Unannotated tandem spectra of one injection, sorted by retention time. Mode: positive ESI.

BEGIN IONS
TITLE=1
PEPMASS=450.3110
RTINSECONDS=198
102.0664 13
133.0861 78
155.0987 23
177.1118 100
199.1261 49
221.1385 69
222.1402 12
239.1445 12
243.1509 92
265.1638 57
266.1652 12
283.1763 13
309.1922 18
406.2498 21
END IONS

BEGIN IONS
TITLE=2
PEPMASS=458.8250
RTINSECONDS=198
133.0854 62
177.1107 51
188.1026 20
199.1273 30
221.1389 32
232.1291 25
243.1477 28
251.1603 32
254.1423 30
265.1655 29
276.1547 29
295.6883 27
450.2735 100
450.7758 86
END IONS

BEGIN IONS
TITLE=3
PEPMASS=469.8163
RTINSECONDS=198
133.0865 14
188.1059 11
261.1058 11
450.2710 14
450.7758 11
458.7855 46
459.2868 32
459.7888 17
461.2631 100
461.7641 37
462.2706 18
467.2985 13
467.7994 13
468.3066 10
END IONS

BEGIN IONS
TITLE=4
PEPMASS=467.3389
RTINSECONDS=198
133.0838 28
232.1305 15
254.1442 15
321.1400 11
450.2742 32
450.7747 17
458.7855 64
459.2882 48
459.7879 12
460.2925 12
461.2624 100
461.7652 63
465.2440 20
465.2856 13
END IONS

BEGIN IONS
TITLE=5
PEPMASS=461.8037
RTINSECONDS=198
133.0846 75
177.1090 58
219.0867 26
221.1399 74
233.0764 34
254.1415 59
265.1609 26
276.1500 44
361.1263 25
428.7616 28
450.2741 53
450.7770 61
458.7915 96
459.2900 100
END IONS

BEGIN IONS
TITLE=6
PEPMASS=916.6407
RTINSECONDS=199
247.9288 27
299.9294 44
321.9282 19
361.9467 21
411.9463 31
453.9537 53
454.9371 40
515.9598 19
545.9559 18
565.9641 85
677.9813 70
789.9849 100
808.3566 20
899.5253 19
END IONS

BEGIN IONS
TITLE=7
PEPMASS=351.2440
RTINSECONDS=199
97.0702 33
109.0678 54
123.0379 32
149.0571 33
166.0572 40
184.0830 33
235.0950 62
245.1062 36
248.7179 33
257.0779 35
307.1013 35
333.2057 35
349.1587 100
349.2019 37
END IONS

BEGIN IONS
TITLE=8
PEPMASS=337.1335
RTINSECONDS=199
99.0391 17
116.9787 18
123.0820 17
135.0417 19
143.0952 26
178.9984 23
235.1381 20
249.1038 21
252.0624 20
252.1508 20
269.0840 30
279.1211 24
328.6627 20
335.1830 100
END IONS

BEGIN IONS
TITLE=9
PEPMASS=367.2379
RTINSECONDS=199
141.0877 6
185.1664 6
234.1206 8
243.0994 6
251.1221 32
252.1300 7
266.1176 6
291.1548 9
310.1674 6
331.1896 8
347.1862 6
349.6605 6
365.1381 100
365.1914 21
END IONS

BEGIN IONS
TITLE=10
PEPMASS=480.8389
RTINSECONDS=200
133.0850 93
177.1119 55
178.1163 36
199.1247 31
210.1167 61
221.1368 87
232.1297 44
243.1497 36
265.1609 72
276.1541 39
397.2426 37
472.2839 100
472.7951 50
473.2892 28
END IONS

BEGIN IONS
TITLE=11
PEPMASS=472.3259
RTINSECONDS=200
124.0805 18
133.0858 100
177.1116 66
199.1259 66
219.1215 16
221.1395 73
233.0804 22
243.1526 45
265.1648 39
309.1870 13
397.2482 13
441.2667 13
442.2690 13
451.4463 11
END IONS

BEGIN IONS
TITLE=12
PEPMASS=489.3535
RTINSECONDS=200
133.0857 15
177.1090 9
221.1383 8
276.1611 10
317.7086 10
435.2137 9
472.2845 18
472.7807 10
480.7999 100
481.3025 49
481.8078 13
483.2768 60
483.7815 29
484.2791 12
END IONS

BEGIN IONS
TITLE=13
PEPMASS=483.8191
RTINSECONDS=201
133.0860 58
177.1125 41
199.1241 15
210.1166 20
232.1281 16
243.1532 17
254.1430 27
265.1646 18
298.1649 20
472.2845 26
472.7864 38
480.7989 100
481.3034 70
481.7977 50
END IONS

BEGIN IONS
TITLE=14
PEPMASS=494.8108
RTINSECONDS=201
133.0867 10
177.1136 10
233.0792 9
267.1591 11
315.1631 10
337.1030 10
461.7663 10
483.2755 50
483.7789 38
484.2825 11
491.7923 100
492.2933 47
492.7899 51
493.2760 16
END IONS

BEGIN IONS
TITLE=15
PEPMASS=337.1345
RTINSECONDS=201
100.9898 11
148.0732 13
156.0757 13
178.0500 12
195.0987 12
207.1350 11
250.0808 11
257.2470 19
277.1377 11
283.1311 12
295.0884 12
301.0925 12
301.1339 12
335.1802 100
END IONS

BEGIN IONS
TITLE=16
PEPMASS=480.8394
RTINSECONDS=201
133.0874 83
175.0979 28
177.1137 55
188.1015 32
210.1124 27
221.1407 28
243.1510 31
254.1393 53
274.1797 27
365.1262 35
450.2859 31
472.2872 100
472.7899 36
479.2323 32
END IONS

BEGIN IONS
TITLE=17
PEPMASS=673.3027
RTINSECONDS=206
140.0482 8
151.0400 25
153.0571 9
175.0724 8
181.0486 100
182.0538 10
199.0588 11
313.0949 20
317.1051 7
331.1553 13
343.1024 31
344.1019 12
473.8809 7
528.6562 7
END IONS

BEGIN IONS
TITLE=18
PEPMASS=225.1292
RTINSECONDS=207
109.1017 10
123.0865 8
127.0742 49
133.0989 9
134.1014 7
145.9372 10
149.0612 10
149.1314 11
153.0911 14
180.0721 7
197.1230 7
209.1513 14
223.0945 100
223.1255 9
END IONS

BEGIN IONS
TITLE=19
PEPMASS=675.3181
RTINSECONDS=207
108.0183 5
125.0573 7
137.0587 20
151.0391 100
152.0431 15
169.0497 21
181.0504 10
295.0831 7
313.0913 77
314.0933 16
327.1568 11
331.1573 8
337.1071 8
365.1351 10
END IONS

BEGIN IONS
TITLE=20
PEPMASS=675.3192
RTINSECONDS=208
137.0589 15
151.0389 100
152.0415 10
163.0759 10
169.0499 16
181.0495 8
253.0642 7
295.0806 9
313.0917 98
314.0937 19
327.1551 16
333.1669 9
337.1057 22
365.1372 40
END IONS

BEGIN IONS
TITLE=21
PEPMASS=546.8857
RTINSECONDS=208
133.0836 25
177.1105 14
233.0824 17
252.1635 10
264.0426 11
337.1026 100
338.1067 31
361.7465 12
424.1578 11
509.4905 11
513.2719 11
524.8276 11
526.9949 11
527.4886 11
END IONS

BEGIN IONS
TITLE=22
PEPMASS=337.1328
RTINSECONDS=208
151.0392 52
192.0970 50
207.1092 52
217.1253 48
233.0889 56
237.0948 50
241.1194 54
244.0770 72
279.1539 54
289.2192 50
293.0869 50
309.1611 50
314.0322 54
335.1859 100
END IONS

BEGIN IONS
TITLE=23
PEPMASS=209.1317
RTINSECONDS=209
105.0329 40
105.0704 8
125.0331 8
133.1020 9
144.0003 7
149.0592 100
150.0629 10
157.0211 7
161.1288 7
167.0811 8
175.1093 7
183.0755 7
189.1214 7
193.1273 7
END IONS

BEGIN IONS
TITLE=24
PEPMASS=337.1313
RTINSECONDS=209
115.0747 15
123.0424 15
127.0085 13
175.9997 14
196.0998 17
229.0846 14
243.1180 15
251.0596 19
289.0840 18
293.0903 18
295.0645 17
299.1670 18
322.2064 14
335.1815 100
END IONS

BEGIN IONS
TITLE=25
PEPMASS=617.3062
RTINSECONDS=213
107.0516 46
146.0814 25
147.0828 26
162.0361 29
166.1033 26
209.1314 27
237.1425 27
317.1263 27
320.8622 27
339.0529 26
339.1228 35
474.2445 26
614.7473 100
615.2468 66
END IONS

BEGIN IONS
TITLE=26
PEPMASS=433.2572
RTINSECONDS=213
107.0487 35
131.0482 23
133.0642 15
145.0657 10
187.1102 29
189.1273 15
197.0992 11
213.1307 11
233.0828 14
307.1684 100
308.1729 28
349.1801 36
361.1789 27
379.1899 12
END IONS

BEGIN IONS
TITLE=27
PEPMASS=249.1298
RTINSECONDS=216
118.0435 56
141.0877 59
143.0548 59
173.0159 59
191.1104 100
191.1777 59
206.0689 63
212.1499 66
227.0996 59
227.1950 63
228.0994 61
231.0655 66
231.1380 61
247.0860 93
END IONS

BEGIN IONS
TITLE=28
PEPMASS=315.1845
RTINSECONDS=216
105.0343 44
105.0702 10
107.0488 73
108.0547 13
126.1003 7
133.0658 41
149.0592 100
150.0630 27
177.0925 8
202.0838 8
244.1329 8
259.1736 9
295.1499 10
307.1640 8
END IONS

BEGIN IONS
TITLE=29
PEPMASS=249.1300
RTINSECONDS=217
137.0338 78
139.0404 72
161.0959 64
163.0881 61
173.0106 61
189.0666 72
201.0844 64
204.0785 64
205.1166 100
217.0959 72
219.0867 75
227.0930 67
229.1604 75
235.0570 75
END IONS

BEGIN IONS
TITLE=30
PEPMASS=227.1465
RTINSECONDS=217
95.0842 16
105.0316 33
107.0850 12
111.0439 11
131.0557 10
135.1159 55
145.1007 22
149.0593 45
163.1112 100
164.1155 26
181.1226 40
191.1064 12
209.1163 88
210.1238 24
END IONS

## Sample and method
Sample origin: Homo sapiens
MS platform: maXis
Study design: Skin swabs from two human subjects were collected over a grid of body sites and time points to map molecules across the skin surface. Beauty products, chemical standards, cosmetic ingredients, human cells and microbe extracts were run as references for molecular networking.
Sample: material: skin swab
Data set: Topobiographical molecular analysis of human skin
